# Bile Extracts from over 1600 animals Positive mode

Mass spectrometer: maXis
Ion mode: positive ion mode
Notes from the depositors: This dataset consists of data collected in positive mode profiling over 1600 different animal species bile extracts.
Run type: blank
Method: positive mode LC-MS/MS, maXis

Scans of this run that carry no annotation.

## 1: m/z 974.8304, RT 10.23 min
abundant: [226.949 / 362.924 / 430.917]
less abundant: [158.968 / 216.869 / 216.909 / 218.913 / 228.961 / 294.935 / 312.049 / 352.898 / 363.938 / 430.863 / 498.880 / 498.916 / 566.873]
low abundance: [181.035 / 208.893]

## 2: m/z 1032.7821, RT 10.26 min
abundant: [226.952 / 362.923 / 420.881]
less abundant: [158.962 / 216.922 / 218.920 / 226.900 / 241.077 / 270.975 / 352.848 / 352.899 / 354.895 / 430.909 / 488.869 / 498.901 / 556.865 / 558.847 / 624.848]

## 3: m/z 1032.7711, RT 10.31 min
abundant: [158.962 / 216.923 / 226.952 / 352.899 / 362.921 / 420.882 / 430.926]
less abundant: [176.070 / 200.952 / 218.920 / 294.947 / 422.885 / 472.903 / 556.855 / 624.835 / 634.882 / 692.840 / 694.840]

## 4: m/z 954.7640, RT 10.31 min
abundant: [216.923 / 226.950 / 352.897]
less abundant: [158.965 / 200.959 / 227.955 / 270.985 / 294.930 / 342.874 / 344.874 / 362.924 / 410.858 / 412.849 / 420.863 / 420.898 / 422.880 / 430.924 / 488.869]

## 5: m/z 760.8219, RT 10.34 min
abundant: [158.966 / 216.924 / 226.950]
less abundant: [184.079 / 200.951 / 217.922 / 218.921 / 226.892 / 294.938 / 352.880 / 352.900 / 354.894 / 362.927 / 420.896]
low abundance: [216.871 / 227.956 / 284.916 / 488.881]

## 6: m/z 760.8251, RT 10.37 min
abundant: [158.965 / 216.921 / 226.952]
less abundant: [184.078 / 200.953 / 218.923 / 294.939 / 352.895 / 354.896 / 362.920 / 420.889]
low abundance: [135.002 / 217.927 / 227.959 / 284.912 / 422.782 / 430.906 / 674.520]

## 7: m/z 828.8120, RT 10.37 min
abundant: [216.926 / 226.949]
less abundant: [158.962 / 218.921 / 284.912 / 294.931 / 352.896 / 354.899 / 362.927 / 420.875 / 422.878]
low abundance: [200.949 / 217.924 / 226.888 / 228.948 / 430.911 / 488.861 / 488.898]

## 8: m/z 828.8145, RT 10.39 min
abundant: [216.922 / 226.951 / 352.900]
less abundant: [158.965 / 218.924 / 226.890 / 227.954 / 286.910 / 294.919 / 354.889 / 362.925 / 420.884 / 422.882 / 430.896 / 430.922 / 488.872]
low abundance: [284.909 / 498.910]

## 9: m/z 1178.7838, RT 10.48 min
abundant: [158.965 / 226.952 / 362.923 / 430.914 / 566.882]
less abundant: [226.924 / 294.926 / 352.900 / 362.865 / 422.879 / 430.827 / 488.858 / 498.871 / 498.910 / 634.844 / 634.884 / 702.841 / 906.836]

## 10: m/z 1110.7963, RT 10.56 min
abundant: [226.952 / 362.926 / 430.910 / 498.897 / 566.879]
less abundant: [158.963 / 200.949 / 216.928 / 226.898 / 270.987 / 294.940 / 342.861 / 352.888 / 362.888 / 505.164 / 634.888 / 702.847 / 760.805]

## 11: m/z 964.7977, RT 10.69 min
abundant: [216.921 / 226.951 / 352.896 / 420.885]
less abundant: [158.961 / 218.923 / 270.986 / 284.909 / 294.916 / 294.938 / 362.896 / 362.929 / 422.838 / 422.882 / 430.922 / 488.833 / 488.878 / 556.851]

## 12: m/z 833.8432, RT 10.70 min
abundant: [226.950]
less abundant: [158.960 / 200.954 / 216.921 / 218.915 / 227.956 / 270.972 / 294.937 / 299.048 / 352.903 / 362.888 / 362.925 / 406.947 / 422.885 / 430.910]
low abundance: [134.990 / 162.065 / 354.894]

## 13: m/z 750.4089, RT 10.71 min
abundant: [709.382 / 710.387 / 711.380]
less abundant: [135.005 / 158.964 / 216.916 / 226.951 / 270.969 / 712.311 / 712.378]
low abundance: [176.069 / 340.965 / 410.853 / 693.298 / 693.354 / 709.133 / 709.180 / 713.369]

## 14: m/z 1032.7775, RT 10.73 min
abundant: [226.948 / 352.894]
less abundant: [158.967 / 216.925 / 270.968 / 286.901 / 294.935 / 362.916 / 404.916 / 420.880 / 422.870 / 430.901 / 488.867 / 498.912 / 556.877 / 624.833 / 692.840 / 760.830]

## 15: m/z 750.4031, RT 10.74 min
abundant: [709.379 / 710.384 / 711.381]
less abundant: [216.926 / 226.952 / 270.975 / 712.384]
low abundance: [134.996 / 158.965 / 200.949 / 218.918 / 336.937 / 410.859 / 693.348 / 694.356 / 709.188 / 710.177 / 713.397]

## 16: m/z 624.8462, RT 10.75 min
abundant: [158.963 / 216.922 / 226.949 / 622.025]
less abundant: [162.052 / 200.955 / 216.887 / 218.915 / 286.994 / 291.941 / 297.293 / 352.885 / 413.963 / 475.980 / 540.004 / 621.936 / 622.952 / 623.027]

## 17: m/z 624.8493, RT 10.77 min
abundant: [158.963 / 216.924 / 226.951 / 622.031]
less abundant: [218.920 / 226.895 / 331.955 / 415.940 / 475.992 / 477.974 / 540.006 / 558.024 / 621.923 / 622.977 / 623.029]
low abundance: [200.966 / 290.939 / 455.967]

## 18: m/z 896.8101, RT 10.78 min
abundant: [216.922 / 226.953 / 362.923 / 420.877]
less abundant: [158.961 / 200.956 / 218.916 / 226.899 / 270.970 / 284.912 / 294.920 / 352.899 / 422.878 / 430.848 / 430.907 / 488.865 / 556.879]
low abundance: [352.987]

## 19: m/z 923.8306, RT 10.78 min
abundant: [226.953]
less abundant: [158.966 / 200.955 / 216.925 / 256.956 / 270.969 / 294.930 / 298.022 / 311.016 / 311.931 / 352.904 / 362.929 / 430.915 / 447.904 / 498.902 / 634.886 / 854.718 / 922.033]

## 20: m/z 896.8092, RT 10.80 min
abundant: [216.925 / 226.949 / 352.897 / 420.884]
less abundant: [158.961 / 216.864 / 218.918 / 270.973 / 294.942 / 351.008 / 354.889 / 362.899 / 362.928 / 421.891 / 422.853 / 430.915 / 488.862 / 556.851]

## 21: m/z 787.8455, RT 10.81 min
abundant: [226.953]
less abundant: [135.006 / 151.035 / 158.965 / 175.027 / 176.069 / 184.079 / 200.954 / 226.913 / 243.945 / 244.957 / 244.991 / 270.976 / 294.946 / 311.010 / 311.930 / 312.040 / 362.933]

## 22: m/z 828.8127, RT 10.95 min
abundant: [216.922 / 226.950]
less abundant: [158.969 / 200.955 / 218.923 / 270.975 / 272.966 / 294.932 / 336.928 / 352.902 / 354.904 / 362.929 / 420.889 / 422.896]
low abundance: [283.991 / 284.881 / 430.884 / 488.873]

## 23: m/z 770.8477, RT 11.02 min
abundant: [226.949]
less abundant: [158.966 / 294.934 / 362.922 / 430.911]
low abundance: [227.952 / 363.908]

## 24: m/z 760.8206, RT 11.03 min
abundant: [216.925 / 226.949]
less abundant: [158.964 / 184.074 / 200.953 / 216.857 / 218.080 / 218.916 / 227.955 / 284.907 / 284.956 / 294.926 / 352.896 / 354.892 / 362.929 / 420.887 / 422.882 / 430.899]

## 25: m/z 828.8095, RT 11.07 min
abundant: [158.964 / 216.920 / 226.950]
less abundant: [162.050 / 200.950 / 203.066 / 218.907 / 227.959 / 282.984 / 284.906 / 288.000 / 352.900 / 361.029 / 362.915 / 406.950 / 420.881 / 430.915 / 488.870]

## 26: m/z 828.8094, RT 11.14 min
abundant: [158.964 / 216.922 / 226.949]
less abundant: [158.944 / 218.919 / 219.013 / 226.899 / 227.952 / 270.970 / 294.936 / 352.892 / 354.901 / 362.929 / 373.235 / 420.884 / 421.865 / 422.882 / 488.854]

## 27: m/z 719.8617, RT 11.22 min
abundant: [176.067 / 226.951]
less abundant: [158.941 / 158.967 / 175.040 / 175.946 / 176.037 / 188.022 / 200.939 / 216.922 / 240.902 / 243.941 / 244.033 / 244.980 / 312.027 / 313.976 / 315.002 / 378.907]

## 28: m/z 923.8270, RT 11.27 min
abundant: [226.952]
less abundant: [158.961 / 200.954 / 243.939 / 270.981 / 294.925 / 311.927 / 312.035 / 329.239 / 352.893 / 353.905 / 362.914 / 378.993 / 430.902 / 447.890 / 853.694 / 853.740 / 854.707]

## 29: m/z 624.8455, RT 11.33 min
abundant: [158.962 / 216.917 / 226.952 / 540.011 / 622.020]
less abundant: [200.951 / 218.918 / 227.958 / 269.943 / 270.982 / 287.951 / 290.924 / 294.935 / 413.985 / 475.980 / 477.974 / 541.000 / 623.028]

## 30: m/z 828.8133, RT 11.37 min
abundant: [216.923 / 226.948]
less abundant: [135.002 / 158.964 / 159.971 / 162.052 / 218.915 / 227.955 / 270.976 / 294.946 / 346.102 / 352.857 / 352.887 / 354.862 / 362.925 / 420.869 / 430.919 / 488.880]
